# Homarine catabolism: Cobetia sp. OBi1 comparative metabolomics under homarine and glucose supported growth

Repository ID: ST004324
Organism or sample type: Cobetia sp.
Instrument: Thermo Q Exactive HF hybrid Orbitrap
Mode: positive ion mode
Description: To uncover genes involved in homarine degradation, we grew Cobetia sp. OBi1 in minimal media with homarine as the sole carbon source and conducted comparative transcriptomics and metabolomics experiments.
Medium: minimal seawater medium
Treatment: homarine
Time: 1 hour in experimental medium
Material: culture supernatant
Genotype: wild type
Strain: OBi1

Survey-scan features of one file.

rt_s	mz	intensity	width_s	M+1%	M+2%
617	191.111	1.9e4	28	-	-
618	204.124	5.5e4	10	-	-
618	208.935	4.8e4	93	-	-
619	140.035	1.0e5	32	-	-
619	302.103	6.6e4	177	-	-
619	218.045	3.7e4	17	-	-
619	273.254	2.1e4	28	-	-
619	299.943	2.1e4	25	-	-
619	215.103	2.0e4	10	-	-
619	144.928	1.9e4	8	-	-
620	60.058	1.6e5	4	-	-
620	112.040	6.0e4	27	-	-
620	160.097	2.0e4	18	-	-
622	173.129	5.1e4	32	-	-
622	183.010	3.4e4	35	-	-
622	216.980	3.3e4	79	-	-
622	313.997	2.6e4	73	-	-
623	139.988	1.7e5	51	-	-
623	141.984	7.7e4	105	-	-
623	135.056	6.1e4	26	-	-
623	211.011	2.1e4	57	-	-
623	268.993	4.1e4	53	-	-
623	279.996	2.1e4	35	-	-
625	227.089	2.2e4	10	-	-
626	227.372	2.0e4	39	-	-
626	196.995	1.8e4	19	-	-
627	112.062	1.6e5	14	-	-
627	96.045	1.6e5	37	-	-
627	96.056	7.0e4	12	-	-
627	120.056	5.2e4	4	-	-
627	85.052	4.4e4	10	-	-
627	148.112	2.3e4	75	-	-
627	270.989	2.3e4	17	-	-
627	133.063	2.1e4	16	-	-
627	134.072	2.0e4	69	-	-
627	126.103	1.9e4	10	-	-
628	111.092	1.3e5	164	-	-
628	97.040	6.4e4	36	-	-
628	346.198	4.8e4	12	-	-
628	182.078	2.2e4	50	-	-
628	75.094	2.1e4	20	-	-
628	106.066	2.1e4	16	-	-
628	273.127	2.0e4	11	-	-
628	177.051	1.8e4	22	-	-
629	474.894	2.0e4	23	-	-
629	246.243	2.0e4	33	-	-
629	369.135	1.9e4	32	-	-
630	71.050	2.0e4	16	-	-
630	177.087	1.9e4	13	-	-
631	183.018	2.8e4	48	-	-
631	121.029	2.4e4	70	-	-
631	84.082	2.4e4	31	-	-
631	259.009	1.9e4	24	-	-
631	103.051	1.8e4	6	-	-
632	203.139	5.1e4	15	-	-
632	290.976	3.5e4	43	-	-
632	283.009	2.4e4	42	-	-
632	167.107	2.0e4	10	-	-
632	680.481	1.9e4	7	-	-
632	286.249	1.8e4	9	-	-
633	102.128	1.2e5	192	-	-
633	156.991	1.1e5	118	-	-
633	224.100	3.9e4	26	-	-
633	120.973	2.3e4	39	-	-
633	357.099	2.2e4	30	-	-
633	282.031	1.9e4	8	-	-
634	174.088	2.6e4	23	-	-
634	210.930	2.1e4	30	-	-
634	230.917	2.0e4	30	-	-
635	318.080	3.2e4	17	-	-
635	159.031	2.5e4	47	-	-
635	126.078	2.2e4	53	-	-
635	89.060	2.1e4	7	-	-
635	134.097	2.0e4	15	-	-
635	150.113	1.9e4	10	-	-
636	128.107	2.0e4	35	-	-
637	93.058	3.1e4	17	-	-
637	95.063	1.9e4	48	-	-
638	141.066	9.2e4	12	-	-
638	115.965	3.7e4	111	-	-
638	449.338	2.0e4	12	-	-
638	95.050	5.4e4	92	-	-
639	139.087	2.1e4	198	-	-
640	60.058	1.8e5	10	-	-
640	382.131	1.5e5	163	-	-
640	132.066	4.2e4	19	-	-
640	167.987	2.3e4	91	-	-
640	196.995	1.9e4	12	-	-
641	242.223	3.1e4	64	-	-
641	316.189	3.0e4	93	-	-
641	240.104	2.2e4	10	-	-
642	343.055	6.5e4	11	-	-
642	216.096	4.5e4	24	-	-
644	118.087	1.4e5	44	-	-
644	144.066	6.9e4	14	-	-
644	171.051	3.4e4	11	-	-
644	255.087	1.9e4	7	-	-
644	186.197	1.9e4	10	-	-
645	197.097	1.3e5	14	-	-
645	238.123	4.9e4	11	-	-
